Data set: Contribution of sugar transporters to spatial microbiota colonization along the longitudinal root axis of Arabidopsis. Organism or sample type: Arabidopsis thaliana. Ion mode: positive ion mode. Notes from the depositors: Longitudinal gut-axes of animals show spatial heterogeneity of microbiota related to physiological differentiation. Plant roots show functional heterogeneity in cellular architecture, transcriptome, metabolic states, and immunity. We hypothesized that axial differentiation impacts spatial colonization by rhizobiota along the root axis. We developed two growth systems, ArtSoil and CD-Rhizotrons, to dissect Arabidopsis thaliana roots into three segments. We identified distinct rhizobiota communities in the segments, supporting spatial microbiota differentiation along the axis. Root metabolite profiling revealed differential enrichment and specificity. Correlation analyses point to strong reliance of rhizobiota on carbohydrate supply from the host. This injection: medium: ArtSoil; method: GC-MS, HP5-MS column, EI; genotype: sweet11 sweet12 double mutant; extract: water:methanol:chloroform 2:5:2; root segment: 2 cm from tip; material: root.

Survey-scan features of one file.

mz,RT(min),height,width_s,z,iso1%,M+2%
373.0,20.53,8.7e3,2,-,-,-
179.0,20.53,6.4e3,2,-,-,-
187.0,20.53,3.4e3,2,-,-,-
157.0,20.53,3.2e3,2,-,-,-
310.9,20.53,3.2e3,2,-,-,-
375.0,20.53,3.1e3,2,1,39,-
195.0,20.53,2.0e3,3,-,-,-
451.1,20.54,1.8e4,2,1,46,23
529.2,20.54,6.4e3,2,1,46,26
390.0,20.54,6.3e3,2,1,43,15
467.1,20.54,6.3e3,2,1,50,19
156.0,20.54,6.0e3,2,-,-,-
466.1,20.54,5.3e3,1,-,-,-
355.1,20.54,4.7e3,2,1,37,24
374.0,20.54,3.8e3,2,-,-,-
315.0,20.54,2.6e3,3,-,-,-
348.1,20.54,5.9e3,2,1,35,17
218.9,20.54,5.2e3,2,-,-,-
259.1,20.54,3.9e3,2,-,-,-
139.1,20.57,3.3e3,2,-,-,-
71.1,20.57,9.7e3,2,-,-,-
83.1,20.57,6.4e3,2,-,-,-
113.1,20.57,5.9e3,2,1,16,-
98.1,20.57,4.5e3,2,-,-,-
166.0,20.57,3.0e3,2,-,-,-
125.1,20.57,2.1e3,2,-,-,-
112.1,20.58,1.1e4,2,-,-,-
70.1,20.58,1.1e4,2,-,-,-
143.0,20.58,4.7e3,2,-,-,-
84.1,20.58,4.5e3,2,-,-,-
203.1,20.58,3.1e3,2,-,-,-
297.2,20.58,2.9e3,2,-,-,-
82.0,20.58,2.2e3,2,-,-,-
158.1,20.58,2.2e3,2,-,-,-
121.0,20.58,2.0e3,2,-,-,-
361.2,20.58,1.2e4,2,1,33,18
67.0,20.58,2.4e3,7,-,-,-
271.0,20.58,1.9e3,2,-,-,-
202.1,20.58,2.0e3,5,-,-,-
116.0,20.59,2.0e3,2,-,-,-
155.0,20.62,2.7e3,2,-,-,-
236.0,20.66,2.9e3,2,-,-,-
333.1,20.66,2.6e3,2,1,34,24
160.0,20.66,1.9e3,2,-,-,-
271.1,20.67,4.1e3,2,1,28,23
169.0,20.67,3.9e3,2,-,-,-
245.0,20.67,2.7e3,2,-,-,-
494.2,20.67,3.1e3,2,1,45,21
243.1,20.67,2.9e3,2,-,-,-
189.0,20.67,2.8e3,2,-,-,-
319.1,20.67,2.3e3,3,-,-,-
305.1,20.67,2.1e3,2,-,-,-
129.0,20.71,7.3e3,2,-,-,-
132.0,20.71,5.5e3,3,-,-,-
117.0,20.72,1.1e4,3,1,12,-
425.4,20.72,6.6e3,1,1,35,-
440.4,20.72,2.0e3,2,-,-,-
201.0,20.72,1.9e3,2,-,-,-
160.0,20.72,1.9e3,2,-,-,-
361.2,20.72,8.7e3,2,1,32,-
205.0,20.74,1.3e4,2,-,-,-
145.1,20.74,9.0e3,3,-,-,-
280.1,20.74,6.5e3,2,-,-,-
206.0,20.74,6.0e3,2,-,-,-
193.0,20.74,6.0e3,2,-,-,-
250.9,20.74,3.6e3,2,-,-,-
235.0,20.74,3.3e3,2,1,26,-
285.0,20.74,3.1e3,2,-,-,-
163.0,20.74,2.8e3,2,-,-,-
203.0,20.74,2.3e3,3,-,-,-
225.0,20.74,2.2e3,2,-,-,-
160.9,20.74,1.9e3,3,-,-,-
325.0,20.74,1.7e4,2,1,33,-
265.0,20.74,1.6e4,2,-,-,-
279.1,20.74,1.3e4,2,-,-,-
191.0,20.74,1.3e4,3,-,-,-
339.0,20.74,1.2e4,2,1,38,-
399.0,20.74,1.2e4,2,1,41,-
133.0,20.74,1.1e4,3,-,-,-
461.0,20.74,8.9e3,2,1,40,29
359.0,20.74,6.5e3,2,1,24,-
459.0,20.74,5.8e3,2,1,46,-
266.0,20.74,5.5e3,2,-,-,-
353.1,20.74,5.0e3,2,-,-,-
219.1,20.74,4.8e3,2,-,-,-
249.0,20.74,4.3e3,2,-,-,-
487.1,20.74,3.6e3,1,-,-,-
323.0,20.74,3.5e3,2,-,-,-
533.0,20.74,3.5e3,1,1,39,-
473.1,20.74,3.2e3,2,-,-,-
443.1,20.74,2.7e3,2,1,45,-
150.0,20.74,2.5e3,4,-,-,-
579.2,20.74,2.3e3,2,-,-,-
383.0,20.74,2.1e3,2,1,32,-
488.1,20.74,2.1e3,1,-,-,-
427.1,20.74,2.1e3,2,-,-,-
386.9,20.74,2.1e3,1,1,30,-
537.0,20.74,2.1e3,2,1,32,18
179.0,20.74,2.0e3,3,-,-,-
475.0,20.74,1.0e4,1,1,43,29
489.1,20.74,8.7e3,2,1,47,-
413.1,20.74,6.8e3,1,1,40,-
535.0,20.74,5.4e3,2,1,45,-
577.2,20.74,5.0e3,2,1,51,-
192.0,20.74,3.7e3,2,-,-,-
385.0,20.74,3.5e3,2,-,-,-
563.1,20.74,3.2e3,2,1,48,-
491.1,20.74,2.9e3,2,1,38,20
310.9,20.74,2.1e3,2,1,33,-
87.0,20.75,3.2e3,3,-,-,-
361.2,20.85,6.2e3,3,1,34,20
204.1,20.85,9.5e3,2,-,-,-
169.0,20.93,6.1e3,2,-,-,-
196.0,20.93,3.6e3,2,-,-,-
315.1,20.93,3.1e3,2,1,31,-
271.1,20.93,2.9e3,2,-,-,-
361.2,20.94,1.4e4,2,1,40,18
243.0,20.94,3.4e3,2,1,29,-
373.0,20.98,6.9e3,2,1,37,-
156.0,20.98,6.2e3,2,-,-,-
218.0,20.98,6.1e3,3,-,-,-
389.0,20.98,5.8e3,2,-,-,-
187.0,20.98,5.3e3,2,-,-,-
529.1,20.98,5.2e3,2,1,51,-
179.0,20.98,3.1e3,2,-,-,-
375.0,20.98,2.1e3,2,1,37,-
187.8,20.98,2.0e3,2,-,-,-
310.9,20.98,2.0e3,2,-,-,-
451.1,20.99,1.3e4,2,1,48,24
467.1,20.99,5.7e3,2,1,43,25
390.0,20.99,3.0e3,2,-,-,-
315.0,20.99,2.1e3,3,-,-,-
312.1,21.00,3.4e3,2,-,-,-
243.1,21.00,2.4e3,2,-,-,-
271.0,21.00,2.3e3,2,-,-,-
361.1,21.01,7.9e3,2,1,35,22
259.1,21.05,2.8e3,2,-,-,-
257.0,21.05,2.2e3,2,-,-,-
197.0,21.05,9.9e3,2,1,20,-
135.0,21.05,7.0e3,2,-,-,-
169.0,21.05,3.9e3,2,-,-,-
315.0,21.05,3.8e3,2,1,28,22
216.0,21.05,2.5e3,2,-,-,-
299.0,21.05,5.0e3,2,1,27,18
295.1,21.10,2.8e3,2,-,-,-
129.0,21.11,7.9e3,2,-,-,-
117.0,21.11,7.6e3,2,-,-,-
95.1,21.11,4.9e3,2,-,-,-
145.0,21.11,4.7e3,2,-,-,-
159.0,21.11,3.7e3,2,1,20,-
123.0,21.11,2.6e3,2,-,-,-
172.0,21.11,2.3e3,2,-,-,-
173.1,21.11,2.1e3,2,-,-,-
154.0,21.11,2.0e3,2,-,-,-
201.1,21.12,1.2e4,2,1,21,-
341.2,21.12,9.0e3,2,1,31,-
97.1,21.12,6.7e3,2,-,-,-
247.1,21.12,6.4e3,2,1,23,-
71.1,21.12,6.1e3,2,-,-,-
85.1,21.12,4.8e3,2,-,-,-
98.0,21.12,4.6e3,2,-,-,-
143.0,21.12,4.2e3,2,1,18,-
70.1,21.12,3.8e3,2,-,-,-
109.1,21.12,3.5e3,2,-,-,-
84.0,21.12,3.2e3,2,-,-,-
157.0,21.12,2.9e3,2,-,-,-
229.1,21.12,2.7e3,2,-,-,-
215.1,21.12,2.5e3,2,-,-,-
325.1,21.12,2.3e3,2,-,-,-
185.0,21.12,2.1e3,2,-,-,-
170.0,21.12,2.0e3,2,-,-,-
497.4,21.12,1.9e3,2,1,49,17
83.1,21.12,6.9e3,2,-,-,-
111.1,21.12,6.8e3,2,-,-,-
357.3,21.12,6.7e3,2,1,32,-
213.1,21.12,5.7e3,2,1,24,-
139.1,21.12,3.7e3,2,-,-,-
113.0,21.12,3.6e3,2,-,-,-
112.1,21.12,3.0e3,2,-,-,-
82.0,21.12,2.9e3,2,-,-,-
246.1,21.12,2.6e3,2,-,-,-
266.1,21.12,2.5e3,2,-,-,-
231.1,21.12,2.1e3,2,-,-,-
159.0,21.19,6.3e3,2,1,19,-
70.1,21.19,5.3e3,3,-,-,-
72.1,21.19,2.3e3,5,-,-,-
357.3,21.19,1.0e4,3,1,28,10
129.0,21.19,1.0e4,3,-,-,-
117.0,21.19,9.5e3,3,-,-,-
83.1,21.19,8.2e3,3,-,-,-
213.1,21.19,8.0e3,2,1,24,-
71.1,21.19,7.9e3,3,-,-,-
145.1,21.19,7.5e3,2,-,-,-
247.1,21.19,6.6e3,2,1,26,-
95.1,21.19,6.2e3,3,-,-,-
85.1,21.19,5.8e3,3,-,-,-
143.0,21.19,5.4e3,3,-,-,-
246.1,21.19,4.7e3,2,-,-,-
112.1,21.19,4.6e3,3,-,-,-
109.0,21.19,4.3e3,3,-,-,-
139.1,21.19,4.3e3,3,-,-,-
173.1,21.19,4.2e3,3,-,-,-
157.0,21.19,4.0e3,3,-,-,-
172.0,21.19,3.9e3,2,-,-,-
99.1,21.19,3.8e3,3,-,-,-
82.0,21.19,3.8e3,3,-,-,-
228.1,21.19,3.5e3,2,-,-,-
215.1,21.19,3.4e3,2,1,24,-
130.0,21.19,3.2e3,4,-,-,-
171.0,21.19,3.1e3,3,-,-,-
154.1,21.19,2.8e3,2,-,-,-
137.0,21.19,2.5e3,3,-,-,-
138.0,21.19,2.2e3,2,-,-,-
116.0,21.19,2.1e3,3,-,-,-
201.1,21.20,1.6e4,3,1,21,10
341.2,21.20,1.3e4,3,1,29,-
111.1,21.20,1.1e4,3,-,-,-
132.0,21.20,6.7e3,3,-,-,-
98.0,21.20,5.9e3,3,-,-,-
229.1,21.20,5.3e3,2,-,-,-
231.1,21.20,4.7e3,2,-,-,-
113.1,21.20,4.7e3,3,-,-,-
91.0,21.20,4.2e3,4,-,-,-
84.1,21.20,3.8e3,3,-,-,-
123.0,21.20,3.0e3,3,-,-,-
266.1,21.20,2.8e3,3,-,-,-
170.1,21.20,2.6e3,3,-,-,-
257.0,21.20,2.0e3,3,-,-,-
198.1,21.20,1.9e3,2,-,-,-
97.1,21.20,8.5e3,3,-,-,-
169.1,21.20,4.5e3,2,-,-,-
81.0,21.20,4.5e3,3,-,-,-
325.2,21.20,3.4e3,3,1,34,-
497.4,21.20,3.1e3,2,1,42,14
125.1,21.20,2.6e3,3,-,-,-
110.1,21.20,2.0e3,4,-,-,-
210.1,21.20,2.2e3,3,-,-,-
185.1,21.21,9.1e3,2,1,21,12
156.1,21.21,4.9e3,3,-,-,-
414.3,21.21,2.5e3,2,-,-,-
324.2,21.22,3.8e3,2,-,-,-
395.3,21.22,2.8e3,2,1,33,-
332.1,21.34,2.6e3,2,-,-,-
361.1,21.40,4.5e3,2,1,37,25
159.0,21.40,3.2e3,2,-,-,-
173.0,21.40,2.9e3,2,-,-,-
103.0,21.40,1.1e4,2,-,-,-
129.0,21.40,9.3e3,2,-,-,-
179.0,21.40,8.7e3,2,-,-,-
218.1,21.40,8.7e3,2,-,-,-
119.0,21.40,5.9e3,2,-,-,-
331.1,21.40,5.6e3,2,-,-,-
137.1,21.40,5.0e3,2,-,-,-
233.1,21.40,4.7e3,2,-,-,-
319.1,21.40,4.5e3,2,1,31,23
189.0,21.40,4.5e3,2,-,-,-
169.0,21.40,3.0e3,2,-,-,-
332.1,21.40,2.6e3,2,-,-,-
203.1,21.40,2.6e3,2,-,-,-
157.0,21.40,2.6e3,2,-,-,-
305.1,21.40,2.6e3,2,-,-,-
93.0,21.40,2.4e3,2,-,-,-
220.0,21.40,2.2e3,2,-,-,-
138.0,21.40,2.2e3,2,-,-,-
259.1,21.40,2.1e3,2,-,-,-
263.0,21.40,2.1e3,2,1,31,-
271.0,21.40,2.1e3,2,-,-,-
243.1,21.41,3.3e3,2,1,28,-
231.0,21.41,2.2e3,2,-,-,-
257.1,21.41,2.1e3,4,-,-,-
333.1,21.41,1.9e3,2,1,35,-
229.0,21.41,2.0e3,2,-,-,-
87.0,21.46,2.7e3,3,-,-,-
210.0,21.46,2.7e3,3,-,-,-
345.0,21.46,2.1e3,2,-,-,-
279.1,21.47,1.3e4,2,-,-,-
205.0,21.47,1.2e4,2,-,-,-
145.1,21.47,8.3e3,2,-,-,-
489.1,21.47,7.5e3,2,1,45,-
219.1,21.47,4.9e3,3,-,-,-
353.1,21.47,4.9e3,2,-,-,-
249.0,21.47,3.7e3,3,-,-,-
384.9,21.47,3.3e3,2,-,-,-
487.1,21.47,3.2e3,2,-,-,-
235.1,21.47,3.0e3,2,-,-,-
285.0,21.47,2.9e3,2,1,26,-
323.0,21.47,2.7e3,2,-,-,-
491.0,21.47,2.5e3,2,1,44,13
533.0,21.47,2.4e3,2,-,-,-
462.9,21.47,2.2e3,2,1,42,22
225.0,21.47,2.0e3,2,-,-,-
265.0,21.47,1.6e4,2,1,29,-
325.0,21.47,1.4e4,2,-,-,-
399.0,21.47,1.1e4,2,1,37,-
339.0,21.47,1.0e4,2,-,-,-
475.0,21.47,8.2e3,2,1,47,-
403.0,21.47,7.3e3,2,1,29,29
577.2,21.47,7.0e3,2,1,53,-
413.0,21.47,5.9e3,2,1,45,-
206.1,21.47,5.5e3,2,-,-,-
280.1,21.47,5.4e3,2,-,-,-
326.0,21.47,5.3e3,2,-,-,-
459.0,21.47,5.0e3,2,1,44,-
251.0,21.47,4.3e3,2,-,-,-
340.0,21.47,4.0e3,2,-,-,-
579.2,21.47,3.8e3,2,1,33,15
473.0,21.47,3.3e3,2,1,40,-
443.1,21.47,2.6e3,2,1,48,-
477.0,21.47,2.6e3,2,1,35,30
563.1,21.47,2.5e3,2,1,59,-
161.0,21.47,1.9e3,3,-,-,-
461.0,21.47,7.3e3,2,1,49,-
535.0,21.47,4.4e3,2,1,49,-
297.1,21.61,4.1e3,2,1,27,-
357.1,21.61,6.6e3,2,1,27,14
239.1,21.61,5.9e3,2,1,23,18
137.0,21.61,4.9e3,2,-,-,-
105.0,21.61,4.1e3,4,-,-,-
361.1,21.61,3.7e3,4,1,38,-
159.0,21.61,3.1e3,2,1,20,-
189.0,21.61,4.3e3,3,-,-,-
257.1,21.61,2.4e3,3,-,-,-
139.0,21.61,2.1e3,3,-,-,-
72.0,21.61,1.9e3,13,-,-,-
135.0,21.62,1.3e4,2,1,18,-
103.0,21.62,1.1e4,3,-,-,-
169.0,21.62,3.9e3,3,-,-,-
129.0,21.62,1.6e4,3,-,-,-
218.1,21.62,1.2e4,3,-,-,-
259.1,21.62,6.8e3,2,1,30,17
219.1,21.62,6.0e3,3,-,-,-
233.1,21.62,4.0e3,2,-,-,-
243.1,21.62,3.5e3,3,-,-,-
157.0,21.62,3.2e3,3,-,-,-
541.2,21.62,3.0e3,2,1,55,-
216.0,21.62,3.0e3,2,-,-,-
203.0,21.62,2.9e3,3,-,-,-
391.0,21.62,2.5e3,2,-,-,-
171.0,21.62,2.2e3,2,-,-,-
116.0,21.62,2.2e3,3,-,-,-
220.1,21.62,2.0e3,3,-,-,-
312.9,21.62,2.0e3,2,-,-,-
318.1,21.63,9.9e3,2,-,-,-
289.1,21.63,8.7e3,2,1,24,25
433.2,21.63,8.2e3,2,1,39,30
319.1,21.63,6.1e3,2,-,-,-
230.1,21.63,5.4e3,2,-,-,-
343.1,21.63,4.3e3,2,1,37,-
231.1,21.63,4.1e3,3,-,-,-
293.1,21.63,3.5e3,2,-,-,-
271.0,21.63,3.2e3,3,-,-,-
320.1,21.63,3.0e3,2,-,-,-
306.1,21.63,2.8e3,2,-,-,-
273.1,21.63,2.5e3,2,1,25,17
246.1,21.63,2.2e3,2,-,-,-
232.1,21.63,2.0e3,4,-,-,-
305.1,21.63,7.3e3,2,-,-,-
143.0,21.63,3.2e3,3,-,-,-
569.3,21.63,2.3e3,2,1,44,-
345.1,21.63,2.2e3,3,-,-,-
593.3,21.63,2.2e3,2,1,40,-
245.0,21.63,1.9e3,3,-,-,-
156.0,21.63,1.9e3,20,-,-,-
227.0,21.70,2.0e3,2,-,-,-
201.0,21.93,2.7e3,3,-,-,-
115.0,21.94,3.3e3,8,-,-,-
159.0,21.94,2.5e3,2,-,-,-
162.0,21.94,2.5e3,2,-,-,-
183.0,21.94,2.0e3,2,-,-,-
117.0,21.95,1.0e4,4,1,16,-
232.1,21.95,8.9e3,2,-,-,-
189.1,21.95,7.4e3,2,-,-,-
229.1,21.95,7.3e3,2,-,-,-
157.0,21.95,6.0e3,2,-,-,-
235.1,21.95,5.3e3,2,-,-,-
294.1,21.95,5.2e3,2,-,-,-
155.0,21.95,5.1e3,2,-,-,-
237.1,21.95,3.5e3,1,1,28,-
161.0,21.95,3.3e3,4,-,-,-
233.1,21.95,3.1e3,2,-,-,-
241.0,21.95,3.1e3,2,-,-,-
132.0,21.95,2.9e3,3,-,-,-
252.1,21.95,2.8e3,2,-,-,-
220.0,21.95,2.8e3,2,-,-,-
247.1,21.95,2.4e3,2,-,-,-
156.0,21.95,2.3e3,15,-,-,-
153.0,21.95,2.2e3,2,-,-,-
234.0,21.95,2.0e3,2,-,-,-
309.1,21.95,1.2e4,2,1,32,18
319.1,21.95,1.0e4,2,1,34,21
331.1,21.95,9.7e3,2,-,-,-
231.1,21.95,7.0e3,2,-,-,-
293.1,21.95,6.1e3,1,-,-,-
203.0,21.95,4.8e3,2,-,-,-
143.0,21.95,4.7e3,2,-,-,-
236.1,21.95,4.4e3,2,-,-,-
101.0,21.95,3.8e3,2,-,-,-
332.1,21.95,3.7e3,2,-,-,-
257.0,21.95,3.5e3,2,-,-,-
89.0,21.95,3.5e3,2,-,-,-
